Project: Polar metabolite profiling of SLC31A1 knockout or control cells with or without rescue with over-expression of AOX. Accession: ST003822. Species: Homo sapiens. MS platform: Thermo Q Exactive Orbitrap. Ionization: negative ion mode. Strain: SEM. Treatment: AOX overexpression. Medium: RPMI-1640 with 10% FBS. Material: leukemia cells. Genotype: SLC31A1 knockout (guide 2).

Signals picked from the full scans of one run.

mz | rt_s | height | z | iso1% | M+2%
138.991 | 257 | 2.6e6 | - | - | -
154.003 | 257 | 2.1e6 | - | - | -
257.945 | 258 | 3.4e6 | - | - | -
395.052 | 258 | 1.7e6 | - | - | -
153.993 | 259 | 1.1e7 | - | - | -
94.996 | 259 | 4.4e6 | - | - | -
262.988 | 259 | 2.9e6 | - | - | -
200.983 | 259 | 2.1e6 | - | - | -
228.008 | 259 | 1.8e6 | - | - | -
110.991 | 260 | 2.9e7 | - | - | -
258.000 | 260 | 6.6e6 | - | - | -
256.974 | 260 | 5.7e6 | - | - | -
232.993 | 260 | 3.7e6 | - | - | -
352.971 | 261 | 1.3e7 | - | - | -
258.019 | 261 | 3.4e6 | - | - | -
261.974 | 262 | 3.5e6 | - | - | -
201.021 | 262 | 3.2e6 | - | - | -
202.987 | 262 | 2.8e6 | - | - | -
257.959 | 263 | 8.6e6 | - | - | -
395.172 | 263 | 3.8e6 | - | - | -
87.997 | 263 | 3.0e6 | - | - | -
394.924 | 264 | 8.0e6 | - | - | -
394.881 | 264 | 2.0e6 | - | - | -
306.956 | 264 | 2.0e6 | - | - | -
213.992 | 264 | 2.3e7 | - | - | -
106.996 | 264 | 5.3e6 | - | - | -
112.987 | 264 | 1.8e6 | - | - | -
201.002 | 264 | 1.7e6 | - | - | -
153.993 | 266 | 7.7e6 | - | - | -
153.988 | 266 | 2.8e6 | - | - | -
395.020 | 267 | 9.8e6 | - | - | -
395.035 | 267 | 3.8e6 | - | - | -
306.967 | 267 | 4.2e6 | - | - | -
231.990 | 269 | 2.4e7 | - | - | -
135.986 | 269 | 7.2e6 | - | - | -
171.015 | 269 | 6.1e6 | - | - | -
212.984 | 269 | 5.9e6 | - | - | -
229.016 | 269 | 2.1e6 | - | - | -
154.996 | 270 | 3.3e6 | - | - | -
138.991 | 270 | 2.6e6 | - | - | -
205.974 | 270 | 2.3e6 | - | - | -
258.025 | 270 | 2.1e6 | - | - | -
150.002 | 270 | 1.9e6 | - | - | -
228.979 | 271 | 6.4e6 | - | - | -
153.993 | 272 | 1.0e7 | - | - | -
87.996 | 272 | 4.1e6 | - | - | -
189.979 | 272 | 1.8e6 | - | - | -
233.982 | 273 | 1.4e7 | - | - | -
258.092 | 273 | 6.8e6 | - | - | -
106.996 | 273 | 5.4e6 | - | - | -
257.868 | 273 | 5.3e6 | - | - | -
123.994 | 273 | 4.8e6 | - | - | -
394.750 | 273 | 3.9e6 | - | - | -
175.486 | 273 | 2.5e6 | - | - | -
395.941 | 273 | 2.2e6 | - | - | -
154.995 | 273 | 2.0e6 | - | - | -
234.970 | 273 | 1.9e6 | - | - | -
396.022 | 274 | 1.8e6 | - | - | -
110.991 | 275 | 3.0e7 | - | - | -
257.967 | 275 | 1.7e7 | - | - | -
227.005 | 275 | 1.7e7 | - | - | -
232.974 | 275 | 1.5e7 | - | - | -
201.992 | 275 | 7.9e6 | - | - | -
245.982 | 275 | 7.3e6 | - | - | -
398.959 | 275 | 6.1e6 | - | - | -
94.996 | 275 | 4.4e6 | - | - | -
124.987 | 275 | 4.0e6 | - | - | -
225.997 | 275 | 3.4e6 | - | - | -
198.014 | 275 | 2.2e6 | - | - | -
112.987 | 275 | 2.1e6 | - | - | -
176.984 | 275 | 2.1e6 | - | - | -
156.001 | 275 | 1.8e6 | - | - | -
258.000 | 276 | 7.2e6 | - | - | -
301.012 | 277 | 7.0e6 | 1 | 18 | -
196.979 | 278 | 2.1e7 | - | - | -
155.993 | 278 | 1.8e7 | - | - | -
153.993 | 278 | 1.0e7 | - | - | -
274.980 | 278 | 8.7e6 | - | - | -
306.967 | 278 | 4.6e6 | - | - | -
257.936 | 278 | 2.0e6 | - | - | -
258.010 | 279 | 9.3e6 | - | - | -
257.946 | 279 | 4.0e6 | - | - | -
261.213 | 279 | 3.2e6 | - | - | -
306.956 | 279 | 2.4e6 | - | - | -
257.880 | 279 | 1.7e6 | - | - | -
199.010 | 279 | 1.7e7 | - | - | -
123.999 | 279 | 9.3e6 | - | - | -
185.969 | 279 | 4.8e6 | - | - | -
395.048 | 280 | 2.0e6 | - | - | -
257.970 | 281 | 1.4e7 | - | - | -
87.884 | 281 | 5.1e6 | - | - | -
352.981 | 281 | 3.5e6 | - | - | -
394.763 | 281 | 3.4e6 | - | - | -
189.992 | 281 | 2.5e6 | - | - | -
140.990 | 281 | 2.1e6 | - | - | -
795.941 | 281 | 2.0e6 | - | - | -
395.020 | 282 | 1.1e7 | - | - | -
394.744 | 282 | 2.5e6 | - | - | -
152.989 | 282 | 2.1e8 | 1 | 5 | 2
273.976 | 282 | 5.5e7 | - | - | -
308.981 | 282 | 4.8e7 | - | - | -
257.865 | 282 | 2.4e6 | - | - | -
184.023 | 282 | 2.2e6 | - | - | -
394.924 | 283 | 1.0e7 | 1 | 13 | -
138.986 | 284 | 3.6e8 | - | - | -
350.976 | 284 | 1.4e8 | 1 | 15 | -
122.991 | 284 | 6.0e7 | - | - | -
230.990 | 284 | 3.8e7 | - | - | -
200.018 | 284 | 2.2e7 | - | - | -
242.982 | 284 | 1.8e7 | - | - | -
308.991 | 284 | 7.9e6 | - | - | -
171.988 | 284 | 6.3e6 | - | - | -
217.987 | 284 | 5.5e6 | - | - | -
259.970 | 284 | 2.8e6 | - | - | -
257.982 | 285 | 2.7e9 | 1 | 13 | 10
275.980 | 285 | 5.1e7 | - | - | -
244.974 | 285 | 6.7e6 | - | - | -
201.002 | 285 | 2.1e6 | - | - | -
307.022 | 286 | 2.8e6 | - | - | -
396.022 | 286 | 1.9e6 | - | - | -
395.000 | 287 | 5.4e6 | - | - | -
174.002 | 287 | 3.9e6 | - | - | -
307.003 | 287 | 3.5e6 | - | - | -
262.988 | 287 | 3.2e6 | - | - | -
321.985 | 287 | 3.1e6 | - | - | -
94.996 | 288 | 5.3e6 | - | - | -
162.002 | 288 | 5.3e6 | - | - | -
275.972 | 288 | 5.2e6 | - | - | -
112.987 | 288 | 2.5e6 | - | - | -
234.985 | 288 | 2.0e6 | - | - | -
189.979 | 288 | 1.8e6 | - | - | -
309.985 | 289 | 7.2e6 | - | - | -
307.015 | 289 | 2.3e6 | - | - | -
394.944 | 289 | 1.7e7 | - | - | -
304.978 | 289 | 7.1e6 | - | - | -
258.092 | 289 | 6.8e6 | - | - | -
216.979 | 289 | 6.5e6 | - | - | -
215.995 | 289 | 6.0e6 | - | - | -
257.867 | 289 | 5.0e6 | - | - | -
98.743 | 289 | 4.7e6 | - | - | -
138.988 | 289 | 4.1e6 | - | - | -
214.987 | 289 | 3.7e6 | - | - | -
394.750 | 289 | 3.6e6 | - | - | -
154.996 | 289 | 2.6e6 | - | - | -
229.987 | 291 | 3.0e8 | - | - | -
259.977 | 291 | 2.3e8 | 1 | 13 | -
303.975 | 291 | 4.6e7 | - | - | -
394.939 | 291 | 1.7e7 | - | - | -
394.931 | 291 | 7.2e6 | - | - | -
261.995 | 291 | 5.0e6 | - | - | -
306.967 | 291 | 4.6e6 | - | - | -
138.991 | 291 | 2.9e6 | - | - | -
88.106 | 291 | 2.0e6 | - | - | -
234.970 | 291 | 2.0e6 | - | - | -
173.007 | 291 | 1.8e6 | - | - | -
138.968 | 291 | 1.7e6 | - | - | -
307.989 | 292 | 7.2e7 | - | - | -
276.988 | 292 | 3.2e7 | 1 | 12 | -
123.999 | 292 | 9.5e6 | - | - | -
204.979 | 292 | 7.7e6 | - | - | -
87.997 | 292 | 4.3e6 | - | - | -
177.979 | 292 | 4.1e6 | - | - | -
241.974 | 292 | 2.5e6 | - | - | -
215.987 | 292 | 2.5e6 | - | - | -
273.984 | 292 | 1.8e6 | - | - | -
231.982 | 294 | 2.7e7 | 1 | 17 | -
398.966 | 294 | 6.0e6 | - | - | -
226.009 | 294 | 5.6e6 | - | - | -
394.882 | 294 | 2.8e6 | - | - | -
793.942 | 294 | 2.2e7 | - | - | -
257.993 | 294 | 1.7e7 | - | - | -
205.987 | 294 | 1.0e7 | - | - | -
198.990 | 294 | 9.9e6 | - | - | -
203.995 | 294 | 7.4e6 | - | - | -
277.975 | 294 | 6.0e6 | - | - | -
261.974 | 294 | 5.0e6 | - | - | -
138.991 | 294 | 3.1e6 | - | - | -
791.946 | 295 | 1.2e8 | 1 | 61 | -
138.020 | 295 | 3.2e7 | - | - | -
258.977 | 295 | 1.2e7 | - | - | -
154.963 | 295 | 6.7e6 | - | - | -
395.173 | 295 | 5.6e6 | - | - | -
257.875 | 295 | 4.4e6 | - | - | -
394.765 | 295 | 2.9e6 | - | - | -
189.979 | 295 | 2.0e6 | - | - | -
176.984 | 295 | 1.8e6 | - | - | -
230.995 | 295 | 1.8e6 | - | - | -
396.961 | 297 | 1.8e8 | 1 | 17 | -
395.036 | 297 | 4.6e6 | - | - | -
396.022 | 297 | 1.9e6 | - | - | -
153.997 | 297 | 4.0e8 | 1 | 7 | -
790.943 | 297 | 3.4e8 | - | - | -
169.992 | 297 | 1.1e8 | 1 | 7 | -
257.996 | 297 | 1.9e7 | - | - | -
87.885 | 297 | 1.6e7 | - | - | -
794.940 | 297 | 8.0e6 | - | - | -
87.996 | 297 | 5.1e6 | - | - | -
229.959 | 297 | 3.8e6 | - | - | -
243.985 | 297 | 2.4e6 | - | - | -
152.985 | 297 | 1.9e6 | - | - | -
257.953 | 298 | 9.7e6 | - | - | -
394.966 | 298 | 2.3e9 | 1 | 17 | -
306.986 | 298 | 5.6e8 | - | - | -
106.996 | 298 | 4.8e6 | - | - | -
277.995 | 298 | 4.0e6 | 1 | 21 | -
139.985 | 298 | 3.8e6 | - | - | -
200.013 | 298 | 2.9e6 | - | - | -
111.994 | 298 | 2.9e6 | - | - | -
184.023 | 298 | 2.1e6 | - | - | -
235.977 | 298 | 2.0e6 | - | - | -
258.004 | 299 | 6.5e6 | - | - | -
260.992 | 300 | 3.4e7 | - | - | -
261.980 | 300 | 2.5e7 | - | - | -
123.986 | 300 | 3.2e6 | - | - | -
154.996 | 300 | 2.6e6 | - | - | -
257.937 | 300 | 2.3e6 | - | - | -
395.008 | 301 | 8.5e6 | - | - | -
122.991 | 301 | 6.2e7 | - | - | -
139.989 | 301 | 2.7e7 | - | - | -
140.982 | 301 | 1.8e7 | - | - | -
153.993 | 301 | 1.3e7 | - | - | -
154.985 | 301 | 1.1e7 | - | - | -
124.994 | 301 | 1.1e7 | - | - | -
230.982 | 301 | 8.3e6 | - | - | -
258.000 | 301 | 7.1e6 | - | - | -
199.983 | 301 | 6.3e6 | - | - | -
175.010 | 301 | 5.2e6 | - | - | -
353.975 | 301 | 2.4e6 | - | - | -
234.970 | 301 | 2.2e6 | - | - | -
197.987 | 303 | 1.2e8 | - | - | -
151.981 | 303 | 7.9e6 | - | - | -
278.983 | 303 | 3.7e6 | - | - | -
138.991 | 303 | 3.2e6 | - | - | -
214.995 | 303 | 3.1e6 | - | - | -
201.002 | 303 | 2.2e6 | - | - | -
188.984 | 303 | 2.0e6 | - | - | -
394.881 | 304 | 2.2e6 | - | - | -
164.018 | 304 | 3.9e6 | - | - | -
134.007 | 304 | 3.8e6 | - | - | -
178.987 | 304 | 1.7e6 | - | - | -
305.970 | 306 | 4.5e6 | - | - | -
201.021 | 306 | 2.9e6 | - | - | -
212.018 | 306 | 2.6e6 | - | - | -
175.486 | 306 | 1.8e6 | - | - | -
394.897 | 307 | 3.7e6 | - | - | -
153.992 | 307 | 8.4e6 | - | - | -
258.026 | 307 | 1.8e6 | - | - | -
243.985 | 307 | 1.8e6 | - | - | -
257.959 | 308 | 1.0e7 | - | - | -
257.945 | 308 | 3.0e6 | - | - | -
395.000 | 309 | 5.5e6 | - | - | -
395.181 | 309 | 3.9e6 | - | - | -
258.990 | 309 | 2.0e6 | - | - | -
123.999 | 310 | 8.0e6 | - | - | -
202.987 | 310 | 2.8e6 | - | - | -
306.971 | 310 | 2.6e6 | - | - | -
259.970 | 310 | 2.5e6 | - | - | -
139.023 | 312 | 2.3e6 | - | - | -
230.995 | 312 | 1.7e6 | - | - | -
277.992 | 313 | 3.1e6 | - | - | -
262.983 | 314 | 2.2e6 | - | - | -
258.027 | 314 | 1.7e6 | - | - | -
245.015 | 314 | 3.1e6 | - | - | -
126.968 | 314 | 1.8e6 | - | - | -
228.013 | 316 | 2.2e7 | - | - | -
394.987 | 316 | 6.1e6 | - | - | -
214.995 | 316 | 2.0e6 | - | - | -
258.017 | 317 | 2.0e6 | - | - | -
758.971 | 317 | 4.1e6 | - | - | -
229.016 | 317 | 2.9e6 | - | - | -
275.013 | 319 | 1.5e7 | - | - | -
269.039 | 319 | 7.6e6 | 1 | 20 | -
362.993 | 319 | 1.4e7 | 1 | 13 | -
198.015 | 319 | 4.9e6 | - | - | -
80.965 | 319 | 2.4e6 | - | - | -
272.002 | 320 | 5.7e6 | 1 | 14 | -
257.875 | 320 | 2.4e6 | - | - | -
137.105 | 322 | 1.7e6 | - | - | -
257.970 | 323 | 5.0e6 | - | - | -
394.759 | 325 | 2.1e6 | - | - | -
148.994 | 328 | 7.5e6 | - | - | -
94.981 | 328 | 2.0e6 | - | - | -
395.170 | 332 | 1.8e6 | - | - | -
89.024 | 335 | 1.4e7 | - | - | -
153.992 | 337 | 3.6e6 | - | - | -
394.757 | 337 | 1.7e6 | - | - | -
148.994 | 338 | 6.7e6 | - | - | -
129.019 | 338 | 6.2e6 | - | - | -
177.041 | 340 | 3.8e6 | - | - | -
153.993 | 341 | 3.1e6 | - | - | -
130.087 | 342 | 3.4e6 | - | - | -
395.008 | 345 | 3.1e6 | - | - | -
257.959 | 347 | 2.7e6 | - | - | -
391.034 | 347 | 2.4e6 | - | - | -
586.993 | 347 | 1.9e6 | 1 | 24 | -
120.999 | 347 | 2.2e6 | - | - | -
258.091 | 347 | 1.9e6 | - | - | -
395.173 | 347 | 1.9e6 | - | - | -
258.010 | 348 | 2.5e6 | - | - | -
89.024 | 348 | 1.6e7 | - | - | -
99.009 | 348 | 3.9e6 | - | - | -
190.036 | 348 | 2.9e6 | - | - | -
111.009 | 348 | 2.5e6 | - | - | -
142.999 | 351 | 3.6e6 | - | - | -
112.988 | 351 | 2.5e6 | - | - | -
129.019 | 353 | 8.3e6 | - | - | -
191.020 | 353 | 2.2e6 | - | - | -
89.024 | 354 | 1.6e7 | - | - | -
233.030 | 356 | 2.7e6 | - | - | -
89.024 | 360 | 1.6e7 | - | - | -
257.995 | 363 | 2.0e6 | - | - | -
139.989 | 366 | 2.6e6 | - | - | -
427.941 | 366 | 1.8e6 | - | - | -
139.989 | 381 | 2.6e6 | - | - | -
122.991 | 382 | 6.4e6 | - | - | -
153.993 | 382 | 1.7e6 | - | - | -
257.995 | 384 | 1.8e6 | - | - | -
139.989 | 387 | 2.4e6 | - | - | -
129.019 | 391 | 2.9e6 | - | - | -
89.024 | 393 | 9.0e6 | - | - | -
89.024 | 397 | 8.4e6 | - | - | -
395.008 | 398 | 2.2e6 | - | - | -
87.885 | 400 | 1.7e6 | - | - | -
75.009 | 410 | 9.5e6 | - | - | -
173.009 | 410 | 5.8e6 | - | - | -
153.067 | 410 | 2.0e6 | - | - | -
364.991 | 412 | 3.9e7 | 1 | 16 | -
128.035 | 412 | 2.0e7 | - | - | -
119.035 | 412 | 1.4e7 | 1 | 4 | -
115.004 | 412 | 2.1e6 | - | - | -
586.993 | 412 | 2.0e6 | 1 | 29 | -
89.024 | 413 | 1.3e7 | - | - | -
172.025 | 413 | 1.1e7 | - | - | -
366.987 | 415 | 3.1e6 | - | - | -
391.033 | 416 | 3.4e6 | 1 | 19 | -
383.047 | 416 | 3.0e6 | 1 | 15 | -
333.019 | 416 | 1.9e6 | - | - | -
115.004 | 416 | 4.1e6 | - | - | -
165.067 | 416 | 2.4e6 | - | - | -
75.009 | 419 | 1.2e7 | - | - | -
129.019 | 422 | 1.3e7 | - | - | -
99.009 | 422 | 1.9e6 | - | - | -
191.020 | 424 | 1.9e7 | 1 | 8 | -
114.056 | 424 | 6.2e6 | - | - | -
138.002 | 424 | 2.4e6 | - | - | -
233.030 | 424 | 2.0e6 | - | - | -
461.075 | 425 | 2.0e6 | 1 | 16 | 5
249.062 | 425 | 1.8e6 | 1 | 11 | -
303.036 | 425 | 1.8e6 | - | - | -
274.000 | 427 | 2.6e6 | - | - | -
257.982 | 428 | 5.7e7 | 1 | 13 | 8
152.989 | 428 | 9.6e6 | - | - | -
138.986 | 428 | 9.6e6 | - | - | -
229.987 | 428 | 7.0e6 | - | - | -
350.976 | 428 | 6.0e6 | - | - | -
169.992 | 428 | 5.9e6 | - | - | -
181.992 | 428 | 4.6e6 | - | - | -
262.065 | 428 | 3.5e6 | - | - | -
122.991 | 428 | 1.9e6 | - | - | -
394.966 | 429 | 9.8e7 | 1 | 17 | 9
306.986 | 429 | 1.2e7 | 1 | 14 | 8
261.062 | 430 | 3.1e7 | - | - | -
171.030 | 431 | 7.3e6 | 1 | 9 | -
105.019 | 433 | 3.5e7 | 1 | 3 | -
367.007 | 434 | 1.8e6 | 1 | 15 | 9
219.032 | 436 | 6.8e6 | 1 | 7 | -
305.033 | 436 | 2.4e6 | 1 | 10 | -
375.075 | 436 | 1.9e6 | 1 | 11 | -
394.966 | 437 | 6.6e7 | 1 | 17 | 11
257.982 | 437 | 1.8e7 | 1 | 15 | 13
306.986 | 437 | 9.8e6 | 1 | 14 | 8
257.031 | 442 | 1.7e6 | 1 | 11 | -
94.981 | 446 | 4.3e6 | - | - | -
323.062 | 449 | 2.6e6 | - | - | -
103.004 | 458 | 1.1e7 | - | - | -
363.038 | 459 | 1.9e6 | - | - | -
130.015 | 460 | 6.3e6 | - | - | -
131.035 | 460 | 2.4e6 | 1 | 6 | -
173.009 | 463 | 6.9e6 | - | - | -
277.038 | 463 | 2.0e6 | - | - | -
103.004 | 464 | 3.3e7 | - | - | -
335.043 | 469 | 3.5e7 | 1 | 11 | -
334.047 | 469 | 8.6e6 | - | - | -
367.070 | 469 | 2.0e6 | - | - | -
163.025 | 470 | 2.2e8 | 1 | 6 | 1
103.004 | 470 | 6.0e7 | 1 | 3 | 1
195.051 | 470 | 1.1e7 | - | - | -
327.057 | 470 | 8.4e6 | 1 | 9 | -
337.059 | 470 | 7.0e6 | 1 | 12 | -
336.062 | 471 | 1.7e6 | - | - | -
307.048 | 472 | 2.5e7 | 1 | 10 | 2
306.052 | 472 | 6.7e6 | - | - | -
339.075 | 472 | 2.3e6 | - | - | -
166.044 | 473 | 4.7e6 | - | - | -
135.024 | 473 | 2.8e6 | - | - | -
299.062 | 473 | 1.7e6 | - | - | -
165.041 | 474 | 8.7e7 | - | - | -
279.053 | 474 | 6.2e7 | 1 | 10 | 2
278.057 | 474 | 1.4e7 | - | - | -
309.064 | 474 | 1.2e7 | 1 | 8 | -
